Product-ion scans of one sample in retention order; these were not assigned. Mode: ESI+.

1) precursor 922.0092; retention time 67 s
218.0748: 46, 267.1132: 48, 298.1715: 51, 298.9881: 45, 335.0381: 44, 339.0751: 46,
573.9622: 44, 843.3179: 44, 922.0215: 999

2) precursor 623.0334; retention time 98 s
289.9461: 65, 331.9558: 95, 351.9626: 94, 393.9685: 223, 413.9724: 150, 415.9725: 160,
455.9875: 213, 457.9801: 68, 475.9901: 207, 477.9893: 374, 540.0054: 999, 541.0119: 124,
558.0154: 343, 623.0320: 943

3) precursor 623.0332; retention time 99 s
331.9540: 128, 351.9610: 103, 353.9537: 71, 393.9711: 223, 413.9781: 147, 415.9736: 147,
455.9878: 199, 457.9858: 75, 475.9934: 214, 477.9902: 399, 540.0050: 999, 541.0088: 132,
558.0156: 340, 623.0326: 990

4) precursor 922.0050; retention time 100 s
301.1248: 51, 644.0042: 80, 670.1833: 47, 677.9682: 62, 789.9965: 49, 829.0646: 46,
922.0183: 999

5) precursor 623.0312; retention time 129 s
289.9431: 62, 331.9553: 112, 351.9638: 86, 393.9713: 194, 413.9761: 155, 415.9724: 138,
455.9856: 181, 457.9836: 68, 475.9922: 212, 477.9877: 402, 540.0081: 999, 541.0103: 147,
558.0181: 340, 623.0336: 915

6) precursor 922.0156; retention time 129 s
198.0528: 46, 301.1263: 82, 303.1584: 49, 789.9928: 64, 922.0137: 999

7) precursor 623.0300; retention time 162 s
289.9417: 99, 331.9530: 149, 351.9617: 135, 393.9706: 269, 413.9785: 172, 415.9698: 164,
455.9862: 229, 457.9832: 66, 475.9937: 263, 477.9902: 439, 540.0055: 999, 541.0063: 124,
558.0173: 419, 623.0305: 916

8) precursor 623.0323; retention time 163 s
289.9416: 78, 331.9549: 149, 351.9630: 105, 393.9721: 310, 413.9777: 137, 415.9720: 143,
455.9846: 197, 457.9809: 80, 475.9946: 271, 477.9889: 406, 540.0068: 999, 541.0095: 130,
558.0155: 322, 623.0325: 915

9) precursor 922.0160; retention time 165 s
300.9634: 57, 301.0719: 449, 301.1330: 62, 302.0726: 117, 303.0820: 67, 677.9796: 71,
682.1061: 57, 789.9990: 57, 860.9112: 51, 922.0099: 999

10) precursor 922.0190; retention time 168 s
301.0739: 189, 302.0816: 43, 349.0623: 39, 359.1129: 56, 362.2656: 45, 369.0931: 43,
619.0944: 40, 677.9531: 69, 728.0491: 45, 745.6652: 62, 922.0190: 999

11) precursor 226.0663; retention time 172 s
108.0869: 67, 124.0731: 63, 134.0601: 89, 148.0374: 348, 149.0467: 69, 162.0090: 72,
162.0552: 251, 166.0507: 999, 167.0607: 75, 180.0638: 175, 181.0689: 70, 196.8868: 51,
208.0634: 59, 215.0164: 50

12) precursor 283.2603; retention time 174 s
109.0544: 48, 133.0992: 35, 135.0824: 36, 148.0789: 33, 157.1048: 73, 162.0832: 35,
172.0742: 37, 175.0693: 53, 175.1137: 999, 176.1141: 148, 185.0967: 55, 189.0917: 37,
200.0617: 34, 203.1095: 441

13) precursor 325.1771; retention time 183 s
124.0783: 60, 126.0876: 45, 136.0428: 39, 136.0767: 444, 150.0639: 52, 152.0592: 64,
153.0732: 93, 164.0716: 999, 165.0756: 176, 171.0851: 49, 182.0838: 57, 215.0249: 54,
233.0347: 130, 251.0414: 95

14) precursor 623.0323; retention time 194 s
289.9437: 73, 331.9541: 135, 351.9564: 109, 393.9683: 217, 413.9759: 163, 415.9706: 158,
455.9876: 201, 457.9799: 82, 475.9930: 278, 477.9915: 449, 540.0072: 999, 541.0096: 117,
558.0167: 325, 623.0308: 928

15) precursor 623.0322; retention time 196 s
289.9419: 70, 331.9537: 104, 333.9507: 71, 351.9606: 84, 393.9708: 264, 413.9782: 189,
415.9734: 139, 455.9870: 224, 475.9911: 229, 477.9891: 417, 540.0040: 999, 541.0085: 130,
558.0172: 308, 623.0322: 974

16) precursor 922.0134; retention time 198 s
253.0764: 61, 255.1203: 78, 301.1154: 186, 323.0931: 130, 324.1043: 113, 329.1210: 63,
337.1167: 60, 341.1006: 107, 342.1048: 56, 347.1526: 57, 369.1532: 67, 480.1769: 55,
582.2361: 54, 922.0140: 999

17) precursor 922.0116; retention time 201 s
157.0522: 44, 174.0578: 55, 301.1437: 65, 323.0728: 46, 337.0079: 45, 359.1628: 44,
444.2002: 44, 445.0941: 44, 590.1566: 42, 683.3096: 54, 843.2980: 47, 922.0126: 999

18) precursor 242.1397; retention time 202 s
111.0506: 30, 111.0736: 46, 136.0776: 584, 136.9821: 25, 137.0608: 999, 138.0647: 130,
164.0688: 57, 165.0588: 52, 182.0785: 98

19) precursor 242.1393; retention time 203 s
105.0503: 22, 109.0542: 45, 109.0713: 39, 110.0675: 22, 111.0854: 42, 118.0585: 22,
136.0441: 57, 136.0757: 434, 137.0612: 999, 138.0623: 130, 164.0705: 57, 165.0676: 24,
182.0766: 34, 183.0822: 27

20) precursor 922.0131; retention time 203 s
316.1883: 63, 363.0967: 54, 378.1173: 65, 474.1453: 58, 524.2379: 62, 900.2797: 58,
922.0135: 999

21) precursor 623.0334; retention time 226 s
289.9445: 81, 331.9537: 120, 351.9601: 95, 393.9716: 270, 413.9761: 134, 415.9720: 163,
455.9872: 237, 457.9873: 59, 475.9933: 232, 477.9886: 377, 540.0078: 999, 541.0121: 152,
558.0199: 355, 623.0322: 982

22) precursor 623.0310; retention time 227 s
289.9427: 83, 331.9559: 115, 351.9631: 106, 393.9683: 223, 413.9781: 162, 415.9727: 103,
455.9878: 202, 457.9836: 68, 475.9955: 201, 477.9883: 393, 540.0053: 999, 541.0040: 113,
558.0145: 328, 623.0334: 919

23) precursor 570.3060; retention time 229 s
126.0176: 186, 157.0978: 169, 213.1655: 999, 214.1688: 265, 231.1752: 919, 236.0618: 210,
248.0982: 249, 251.1763: 283, 267.1795: 161, 271.2038: 154, 276.1247: 238, 279.2137: 146,
391.2678: 187, 516.2794: 232

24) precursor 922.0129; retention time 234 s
169.0736: 67, 275.0981: 64, 285.1271: 57, 301.1429: 89, 330.0979: 57, 351.2091: 63,
603.1686: 63, 611.2044: 60, 614.2856: 54, 618.3006: 107, 628.2135: 51, 632.2158: 51,
814.0660: 75, 922.0118: 999

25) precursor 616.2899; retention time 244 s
132.0683: 30, 169.0999: 32, 175.1474: 45, 181.0761: 33, 255.1239: 36, 276.0687: 31,
293.1423: 34, 319.2429: 39, 562.2573: 58, 595.2371: 36, 598.2288: 32, 612.2788: 41,
614.2773: 158, 616.2844: 999

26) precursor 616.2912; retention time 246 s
190.0532: 39, 268.0943: 43, 321.1249: 38, 352.9310: 42, 401.1119: 40, 526.9530: 44,
539.8232: 43, 539.9766: 57, 541.2807: 38, 558.2495: 86, 612.2587: 40, 613.3005: 44,
614.2726: 142, 616.2917: 999

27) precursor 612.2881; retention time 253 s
147.9998: 158, 242.0461: 141, 294.0337: 147, 317.1423: 186, 451.2795: 127, 469.2851: 227,
487.2876: 107, 558.2897: 100, 574.2623: 164, 592.2542: 526, 593.2628: 211, 594.2966: 161,
610.2675: 999, 612.2900: 334

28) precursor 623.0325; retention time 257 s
331.9548: 117, 351.9608: 70, 393.9693: 198, 413.9785: 139, 415.9733: 143, 455.9872: 186,
457.9832: 55, 475.9941: 198, 477.9894: 359, 478.9884: 57, 540.0046: 935, 541.0096: 120,
558.0167: 336, 623.0324: 999

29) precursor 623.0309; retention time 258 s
289.9443: 77, 331.9525: 109, 351.9586: 73, 393.9698: 190, 413.9778: 139, 415.9725: 129,
455.9862: 179, 457.9830: 67, 475.9932: 232, 477.9875: 375, 540.0063: 981, 541.0081: 115,
558.0181: 334, 623.0308: 999

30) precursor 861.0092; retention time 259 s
238.0753: 358, 255.2104: 136, 395.2930: 184, 413.3039: 167, 502.2973: 520, 503.3010: 164,
520.3077: 649, 521.3124: 220, 538.3188: 532, 539.3237: 168, 556.3288: 523, 557.3317: 142,
574.3391: 999, 575.3433: 327

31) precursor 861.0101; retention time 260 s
238.0743: 398, 255.2087: 150, 395.2921: 195, 413.3068: 194, 502.2970: 539, 503.3015: 179,
520.3092: 716, 521.3126: 237, 538.3196: 484, 539.3232: 181, 556.3300: 516, 557.3347: 174,
574.3409: 999, 575.3452: 327

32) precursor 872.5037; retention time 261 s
238.0748: 363, 395.2949: 141, 471.3080: 999, 472.3112: 290, 502.2981: 335, 520.3071: 359,
521.3067: 169, 538.3128: 275, 556.3306: 312, 574.3378: 614, 575.3493: 166, 578.3135: 172,
596.3199: 862, 597.3228: 280

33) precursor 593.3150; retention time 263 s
148.0042: 242, 242.0499: 142, 255.2070: 98, 260.0588: 134, 425.2979: 105, 435.2874: 105,
453.2927: 217, 471.3041: 999, 472.3122: 208, 502.2899: 95, 524.2852: 146, 542.2960: 165,
560.3014: 265, 578.3122: 136

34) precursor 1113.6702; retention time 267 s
238.0753: 84, 504.3144: 352, 505.3171: 105, 520.3082: 153, 522.3239: 455, 523.3274: 135,
538.3190: 250, 540.3340: 999, 541.3376: 293, 556.3292: 268, 557.3337: 95, 558.3448: 707,
559.3478: 194, 683.3598: 104

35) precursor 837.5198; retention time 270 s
238.0752: 48, 316.1573: 55, 379.2986: 75, 397.3095: 63, 504.3129: 999, 505.3157: 333,
506.3133: 97, 522.3232: 433, 523.3279: 151, 540.3340: 577, 541.3370: 201, 542.3350: 60,
558.3437: 210, 559.3463: 73

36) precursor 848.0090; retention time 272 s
148.0042: 214, 379.2994: 85, 504.3144: 915, 505.3160: 279, 506.3159: 93, 522.3240: 356,
523.3243: 117, 540.3335: 385, 541.3403: 151, 558.3459: 118, 562.3166: 186, 580.3253: 999,
581.3328: 305, 582.3258: 97

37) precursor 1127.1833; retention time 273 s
504.3135: 291, 505.3147: 112, 522.3231: 280, 523.3280: 89, 540.3354: 706, 541.3372: 235,
558.3452: 489, 559.3494: 157, 562.3200: 117, 574.3411: 78, 580.3270: 999, 581.3322: 330,
582.3303: 100, 1012.6514: 80

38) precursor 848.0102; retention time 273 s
148.0052: 199, 379.3013: 88, 504.3138: 866, 505.3153: 259, 506.3135: 93, 522.3240: 327,
523.3260: 101, 540.3340: 370, 541.3376: 132, 558.3455: 130, 562.3190: 205, 580.3265: 999,
581.3295: 319, 582.3245: 99

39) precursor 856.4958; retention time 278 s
148.0049: 142, 379.2979: 101, 504.3124: 999, 505.3201: 353, 506.3203: 139, 522.3219: 322,
523.3283: 137, 540.3368: 378, 541.3354: 161, 542.2579: 162, 562.3152: 105, 580.3262: 533,
581.3264: 162, 602.3018: 167

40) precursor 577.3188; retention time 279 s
148.0053: 999, 294.0332: 76, 316.1595: 83, 379.2986: 82, 397.3087: 133, 437.3012: 222,
455.3102: 168, 473.3237: 319, 504.3158: 274, 526.2943: 224, 542.2614: 161, 544.3036: 98,
560.2751: 175, 561.2720: 79

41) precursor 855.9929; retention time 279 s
148.0042: 168, 379.3006: 114, 504.3149: 999, 505.3169: 383, 506.3162: 108, 522.3200: 314,
523.3248: 115, 540.3342: 286, 541.3439: 121, 542.2656: 158, 562.3127: 125, 580.3266: 537,
581.3291: 157, 602.3105: 134

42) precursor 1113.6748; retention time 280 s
504.3132: 420, 505.3181: 127, 522.3234: 389, 523.3283: 113, 540.3340: 999, 541.3386: 285,
542.3346: 69, 556.3301: 32, 558.3448: 736, 559.3486: 210, 560.3467: 57, 683.3599: 82,
990.6745: 77, 991.6761: 41

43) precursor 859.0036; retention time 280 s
148.0049: 267, 255.2086: 79, 504.3152: 999, 505.3209: 366, 506.3196: 104, 522.3192: 317,
523.3297: 129, 540.3320: 317, 541.3363: 136, 542.2634: 122, 562.3237: 125, 580.3277: 894,
581.3281: 245, 602.3141: 310

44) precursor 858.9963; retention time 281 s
148.0056: 266, 379.2991: 130, 504.3143: 999, 505.3174: 288, 506.3082: 115, 522.3267: 335,
523.3315: 142, 540.3367: 300, 542.2694: 150, 562.3165: 185, 580.3293: 939, 581.3278: 241,
602.3111: 340, 603.3100: 117

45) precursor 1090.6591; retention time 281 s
238.0744: 86, 248.0911: 62, 255.2027: 78, 397.3114: 160, 479.2803: 75, 504.3146: 999,
505.3199: 302, 506.3170: 113, 522.3241: 440, 523.3286: 165, 540.3322: 513, 541.3323: 174,
542.3461: 65, 558.3456: 225

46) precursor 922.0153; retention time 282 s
303.1566: 37, 502.2916: 39, 504.3356: 111, 505.3132: 52, 522.2793: 36, 526.2864: 37,
596.3152: 41, 607.2189: 34, 922.0070: 999

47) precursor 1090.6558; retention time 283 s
238.0779: 73, 248.0975: 67, 397.3083: 89, 502.2957: 78, 504.3138: 999, 505.3134: 339,
506.3159: 72, 520.3058: 82, 522.3254: 404, 523.3216: 131, 524.3217: 70, 540.3365: 574,
541.3348: 161, 558.3469: 159

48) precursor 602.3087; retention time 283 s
143.0788: 24, 159.1187: 24, 378.1306: 25, 400.3321: 30, 425.2971: 80, 426.3049: 30,
504.3164: 36, 548.2719: 24, 564.2667: 39, 566.2973: 54, 599.2954: 51, 600.1530: 31,
600.2904: 239, 602.3112: 999

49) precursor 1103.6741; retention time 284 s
504.3122: 396, 505.3176: 101, 520.3237: 113, 522.3217: 357, 523.3256: 186, 538.3162: 150,
540.3342: 999, 541.3329: 283, 542.3283: 137, 556.3288: 137, 558.3458: 625, 559.3301: 185,
560.3425: 103, 580.3254: 149

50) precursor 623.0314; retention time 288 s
289.9430: 74, 331.9561: 135, 351.9603: 86, 393.9706: 239, 413.9758: 140, 415.9699: 140,
455.9859: 210, 457.9838: 74, 475.9930: 224, 477.9906: 396, 540.0051: 979, 541.0106: 126,
558.0184: 334, 623.0306: 999

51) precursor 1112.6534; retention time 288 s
248.0956: 164, 502.2980: 417, 503.3007: 133, 504.3126: 318, 520.3076: 508, 521.3121: 162,
522.3219: 333, 523.3276: 90, 538.3205: 110, 540.3336: 307, 556.3290: 999, 557.3334: 335,
558.3433: 931, 559.3478: 234

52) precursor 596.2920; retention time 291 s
148.0085: 175, 524.2778: 73, 540.2607: 67, 541.2551: 62, 558.2072: 91, 558.2568: 184,
559.2463: 76, 560.2637: 145, 576.2659: 251, 577.2562: 58, 578.2872: 184, 579.2938: 86,
594.2772: 686, 596.2921: 999

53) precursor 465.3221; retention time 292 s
143.0884: 246, 157.1024: 238, 181.1231: 482, 199.1517: 184, 201.1669: 247, 209.1172: 999,
210.1207: 258, 213.1633: 228, 253.1966: 571, 254.2058: 189, 255.2119: 297, 281.2241: 228,
393.2762: 196, 411.2831: 193

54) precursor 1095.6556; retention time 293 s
238.0734: 90, 377.2820: 85, 502.2976: 999, 503.3020: 310, 504.3120: 499, 505.3154: 178,
520.3082: 175, 521.3143: 96, 522.3220: 310, 523.3276: 102, 538.3179: 81, 540.3373: 134,
558.3419: 116, 580.3297: 84

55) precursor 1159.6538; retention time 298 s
504.3116: 166, 505.3156: 80, 522.3253: 139, 523.3299: 50, 558.3474: 74, 562.3129: 58,
580.3270: 307, 581.3306: 128, 582.3159: 71, 600.2945: 46, 602.3105: 999, 603.3108: 366,
604.3124: 103, 1159.6523: 43

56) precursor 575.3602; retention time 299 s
109.1033: 272, 126.0244: 275, 148.0061: 307, 159.1184: 281, 201.1630: 211, 213.1612: 290,
253.1942: 467, 255.2096: 421, 271.2076: 171, 363.3039: 337, 379.2987: 340, 381.3131: 454,
504.3136: 999, 505.3182: 342

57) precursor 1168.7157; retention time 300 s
502.2956: 105, 504.3115: 999, 505.3180: 389, 506.3205: 86, 520.3087: 94, 522.3231: 938,
523.3243: 340, 524.3306: 120, 540.3342: 93, 558.3422: 337, 559.3525: 137, 580.3296: 318,
581.3251: 91, 602.3114: 186

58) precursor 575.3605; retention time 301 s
109.1025: 392, 126.0243: 197, 148.0060: 999, 159.1185: 256, 201.1673: 217, 248.0980: 225,
250.1096: 182, 253.1928: 461, 255.2140: 313, 363.3009: 263, 379.2969: 177, 504.3146: 599,
524.2787: 380, 542.2960: 207

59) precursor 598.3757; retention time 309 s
122.0275: 310, 159.1160: 262, 164.0381: 526, 175.1512: 256, 213.1651: 283, 255.2081: 305,
281.2261: 326, 351.3036: 256, 367.3029: 357, 369.3108: 302, 381.3159: 305, 383.3309: 323,
544.3418: 346, 596.2972: 999

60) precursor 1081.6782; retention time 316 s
248.0964: 132, 255.2108: 43, 316.1579: 138, 379.3010: 70, 504.3153: 812, 505.3163: 250,
506.3275: 999, 507.3309: 267, 508.3326: 70, 522.3269: 205, 523.3257: 68, 524.3386: 174,
525.3405: 64, 544.3037: 45

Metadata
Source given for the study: animalia
Instrument: maXis
Preparation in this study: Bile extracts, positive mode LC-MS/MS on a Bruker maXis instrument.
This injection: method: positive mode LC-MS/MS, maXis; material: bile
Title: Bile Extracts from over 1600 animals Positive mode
